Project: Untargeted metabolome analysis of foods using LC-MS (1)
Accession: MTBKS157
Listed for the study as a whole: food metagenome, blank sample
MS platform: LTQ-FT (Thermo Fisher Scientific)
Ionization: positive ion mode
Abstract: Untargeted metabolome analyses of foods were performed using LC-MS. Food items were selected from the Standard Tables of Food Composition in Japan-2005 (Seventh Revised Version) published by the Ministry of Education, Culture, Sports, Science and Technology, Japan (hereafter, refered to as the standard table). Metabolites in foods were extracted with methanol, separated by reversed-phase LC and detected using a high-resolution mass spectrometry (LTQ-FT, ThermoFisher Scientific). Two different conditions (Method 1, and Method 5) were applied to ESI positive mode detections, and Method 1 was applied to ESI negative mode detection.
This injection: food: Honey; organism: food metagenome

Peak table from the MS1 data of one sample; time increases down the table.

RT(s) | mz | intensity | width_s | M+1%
1720 | 613.811 | 1.6e4 | 7 | -
1722 | 613.834 | 1.3e4 | 8 | -
1724 | 384.222 | 1.9e4 | 36 | -
1724 | 613.802 | 1.7e4 | 15 | -
1724 | 532.275 | 1.4e4 | 19 | 23
1725 | 405.152 | 1.5e4 | 44 | 20
1725 | 755.366 | 1.4e4 | 17 | 42
1727 | 367.196 | 4.1e4 | 32 | 18
1727 | 389.178 | 2.2e4 | 46 | 31
1727 | 204.086 | 1.8e4 | 21 | 15
1727 | 289.091 | 1.3e4 | 12 | -
1729 | 690.544 | 1.7e4 | 9 | -
1729 | 613.817 | 1.6e4 | 7 | -
1739 | 690.513 | 1.7e4 | 14 | -
1739 | 613.792 | 1.6e4 | 6 | -
1742 | 613.807 | 1.7e4 | 12 | -
1746 | 414.045 | 3.1e4 | 20 | 10
1753 | 511.192 | 3.0e4 | 14 | 24
1753 | 613.803 | 1.6e4 | 23 | -
1753 | 690.527 | 1.6e4 | 24 | -
1762 | 613.823 | 1.5e4 | 14 | -
1767 | 491.165 | 5.3e4 | 20 | 26
1768 | 613.809 | 1.7e4 | 30 | -
1770 | 204.086 | 1.9e4 | 53 | 15
1770 | 284.149 | 1.7e4 | 26 | -
1779 | 446.201 | 1.7e4 | 49 | 25
1785 | 393.223 | 1.4e4 | 30 | -
1786 | 613.836 | 1.6e4 | 9 | -
1788 | 424.244 | 2.2e4 | 45 | 30
1793 | 284.149 | 2.0e4 | 19 | -
1795 | 613.804 | 1.5e4 | 14 | -
1800 | 613.818 | 1.7e4 | 15 | -
1803 | 325.113 | 7.6e4 | 196 | 13
1805 | 414.045 | 6.2e4 | 7 | 12
1807 | 360.128 | 1.8e4 | 17 | 16
1812 | 284.149 | 2.9e4 | 15 | -
1814 | 690.511 | 1.8e4 | 17 | -
1817 | 391.207 | 1.7e4 | 86 | -
1819 | 690.525 | 1.8e4 | 42 | -
1819 | 613.801 | 1.7e4 | 27 | -
1821 | 613.790 | 1.8e4 | 22 | -
1821 | 385.092 | 1.6e4 | 91 | -
1822 | 789.160 | 1.3e4 | 19 | -
1826 | 349.139 | 4.2e4 | 20 | 18
1829 | 690.540 | 1.8e4 | 12 | -
1836 | 530.206 | 1.6e4 | 49 | -
1841 | 529.202 | 6.6e4 | 49 | -
1843 | 284.149 | 7.7e4 | 44 | 15
1843 | 613.819 | 1.7e4 | 16 | -
1843 | 789.184 | 1.3e4 | 30 | -
1846 | 509.176 | 2.1e4 | 16 | 43
1848 | 1031.614 | 1.3e4 | 24 | 76
1850 | 414.045 | 3.2e4 | 17 | 11
1850 | 690.510 | 1.9e4 | 12 | -
1850 | 204.086 | 1.8e4 | 43 | -
1850 | 613.790 | 1.7e4 | 19 | -
1852 | 424.244 | 3.5e4 | 15 | -
1856 | 613.835 | 1.6e4 | 8 | -
1858 | 690.558 | 1.6e4 | 12 | -
1858 | 861.235 | 1.5e4 | 8 | -
1862 | 479.744 | 3.6e4 | 11 | 37
1865 | 690.519 | 1.8e4 | 10 | -
1868 | 690.533 | 1.9e4 | 15 | -
1868 | 204.087 | 1.7e4 | 31 | -
1871 | 414.045 | 4.5e4 | 10 | -
1871 | 529.249 | 3.4e4 | 15 | 23
1871 | 613.813 | 1.6e4 | 6 | -
1876 | 690.554 | 1.9e4 | 21 | -
1876 | 796.430 | 1.7e4 | 11 | 31
1876 | 789.195 | 1.5e4 | 10 | -
1878 | 398.718 | 2.7e4 | 12 | 35
1878 | 613.798 | 1.8e4 | 14 | -
1880 | 930.687 | 2.4e4 | 16 | -
1882 | 930.830 | 2.0e4 | 23 | -
1882 | 690.542 | 1.7e4 | 20 | -
1882 | 529.202 | 1.4e4 | 16 | -
1884 | 930.973 | 2.3e4 | 20 | -
1884 | 448.181 | 1.6e4 | 58 | 20
1884 | 931.114 | 1.3e4 | 27 | -
1885 | 930.543 | 2.1e4 | 11 | 20
1885 | 613.828 | 1.8e4 | 13 | -
1887 | 907.392 | 1.8e4 | 29 | 30
1887 | 385.092 | 1.3e4 | 21 | -
1889 | 690.508 | 1.8e4 | 7 | -
1889 | 613.787 | 1.6e4 | 7 | -
1891 | 365.134 | 5.8e4 | 20 | 17
1891 | 1085.799 | 1.6e4 | 25 | 67
1891 | 204.086 | 1.4e4 | 16 | -
1893 | 380.134 | 4.5e4 | 66 | 20
1893 | 690.519 | 2.0e4 | 7 | -
1893 | 613.798 | 1.8e4 | 9 | -
1893 | 1058.458 | 1.6e4 | 20 | 104
1893 | 789.161 | 1.4e4 | 10 | -
1894 | 907.535 | 2.0e4 | 23 | -
1894 | 907.820 | 1.6e4 | 25 | -
1896 | 907.679 | 2.3e4 | 21 | -
1896 | 507.161 | 2.1e4 | 16 | -
1896 | 1058.957 | 1.8e4 | 20 | -
1896 | 385.092 | 1.5e4 | 26 | -
1896 | 1032.114 | 1.4e4 | 20 | -
1901 | 884.670 | 1.6e4 | 22 | -
1901 | 884.525 | 1.5e4 | 27 | -
1903 | 205.142 | 1.8e4 | 8 | 24
1905 | 205.143 | 3.3e4 | 14 | 14
1905 | 690.542 | 2.1e4 | 17 | -
1905 | 613.816 | 2.0e4 | 16 | -
1905 | 884.529 | 1.8e4 | 16 | -
1905 | 1031.782 | 1.7e4 | 20 | -
1905 | 552.438 | 1.3e4 | 11 | -
1907 | 205.143 | 2.1e4 | 21 | 22
1909 | 690.531 | 2.1e4 | 51 | -
1909 | 613.808 | 1.9e4 | 30 | -
1909 | 1031.278 | 1.4e4 | 7 | 100
1909 | 552.430 | 1.4e4 | 25 | -
1911 | 1031.949 | 1.6e4 | 27 | -
1911 | 789.175 | 1.5e4 | 26 | -
1911 | 367.144 | 1.4e4 | 31 | -
1912 | 690.564 | 1.9e4 | 12 | -
1912 | 613.840 | 1.8e4 | 9 | -
1914 | 480.255 | 2.3e4 | 26 | 22
1914 | 298.096 | 1.3e4 | 7 | -
1917 | 454.170 | 2.0e4 | 13 | 18
1919 | 491.166 | 6.9e4 | 16 | 25
1921 | 789.193 | 1.4e4 | 16 | -
1924 | 298.097 | 6.6e4 | 15 | 11
1925 | 365.134 | 4.0e4 | 23 | 20
1927 | 204.087 | 1.6e4 | 57 | -
1933 | 460.149 | 2.0e4 | 13 | 15
1935 | 613.826 | 1.9e4 | 26 | -
1937 | 448.181 | 1.4e4 | 36 | -
1942 | 613.791 | 1.5e4 | 18 | -
1942 | 318.154 | 1.4e4 | 8 | -
1948 | 356.134 | 2.1e4 | 19 | -
1948 | 391.284 | 1.6e4 | 83 | -
1950 | 393.223 | 2.1e4 | 25 | 21
1955 | 690.519 | 1.8e4 | 28 | -
1959 | 529.203 | 2.9e4 | 22 | 27
1959 | 349.185 | 1.8e4 | 13 | 23
1960 | 384.223 | 2.8e4 | 15 | -
1960 | 613.789 | 2.1e4 | 7 | -
1960 | 690.510 | 2.0e4 | 8 | -
1962 | 205.096 | 1.6e4 | 14 | -
1963 | 690.532 | 1.9e4 | 18 | -
1963 | 789.179 | 1.3e4 | 7 | -
1969 | 318.155 | 2.5e4 | 32 | 20
1969 | 690.520 | 1.7e4 | 9 | -
1969 | 613.798 | 1.6e4 | 10 | -
1970 | 204.087 | 1.4e4 | 19 | -
1975 | 529.249 | 5.0e4 | 15 | -
1975 | 733.338 | 2.3e4 | 13 | -
1980 | 394.610 | 1.3e4 | 27 | -
1982 | 389.178 | 4.9e4 | 18 | 18
1982 | 205.096 | 4.5e4 | 29 | -
1982 | 384.223 | 3.7e4 | 15 | 18
1982 | 405.152 | 2.7e4 | 20 | -
1982 | 690.545 | 2.1e4 | 17 | -
1984 | 367.196 | 7.4e4 | 19 | 16
1985 | 349.185 | 1.9e4 | 17 | 15
1987 | 1010.442 | 1.6e4 | 19 | -
1989 | 563.223 | 2.2e4 | 14 | 31
1989 | 1037.785 | 1.6e4 | 14 | -
1990 | 789.182 | 1.6e4 | 9 | -
1992 | 613.830 | 2.8e4 | 17 | -
1992 | 789.203 | 2.1e4 | 12 | -
1992 | 424.964 | 1.5e4 | 20 | -
1992 | 385.160 | 1.3e4 | 7 | -
1994 | 613.801 | 1.5e4 | 17 | -
1994 | 206.099 | 1.4e4 | 10 | -
1996 | 703.292 | 3.2e4 | 27 | -
1996 | 747.318 | 2.3e4 | 22 | 30
1997 | 547.213 | 5.9e4 | 22 | 24
1997 | 667.270 | 5.5e4 | 14 | 35
1997 | 409.187 | 2.7e4 | 14 | 24
1997 | 983.433 | 1.4e4 | 12 | 112
1999 | 709.266 | 2.1e4 | 22 | 33
1999 | 424.956 | 1.4e4 | 16 | -
1999 | 394.604 | 1.4e4 | 7 | -
2001 | 690.542 | 2.6e4 | 19 | -
2001 | 613.817 | 2.4e4 | 19 | -
2001 | 733.338 | 1.8e4 | 26 | 42
2001 | 789.191 | 1.7e4 | 29 | -
2001 | 595.374 | 1.7e4 | 33 | -
2001 | 601.248 | 1.5e4 | 14 | 34
2001 | 318.154 | 1.3e4 | 16 | -
2003 | 553.275 | 1.9e4 | 26 | 31
2003 | 552.436 | 1.5e4 | 28 | -
2004 | 717.344 | 2.0e4 | 24 | 31
2006 | 613.795 | 1.6e4 | 7 | -
2006 | 789.158 | 1.4e4 | 7 | -
2013 | 613.822 | 1.8e4 | 16 | -
2015 | 325.113 | 5.3e4 | 20 | 14
2015 | 889.815 | 1.6e4 | 22 | -
2017 | 889.673 | 1.8e4 | 27 | -
2017 | 613.794 | 1.6e4 | 15 | -
2018 | 1037.281 | 1.4e4 | 15 | 179
2018 | 890.101 | 1.3e4 | 22 | -
2021 | 1037.449 | 1.9e4 | 24 | 127
2021 | 889.530 | 1.5e4 | 31 | -
2022 | 1010.608 | 2.7e4 | 22 | -
2024 | 529.249 | 8.0e4 | 17 | 23
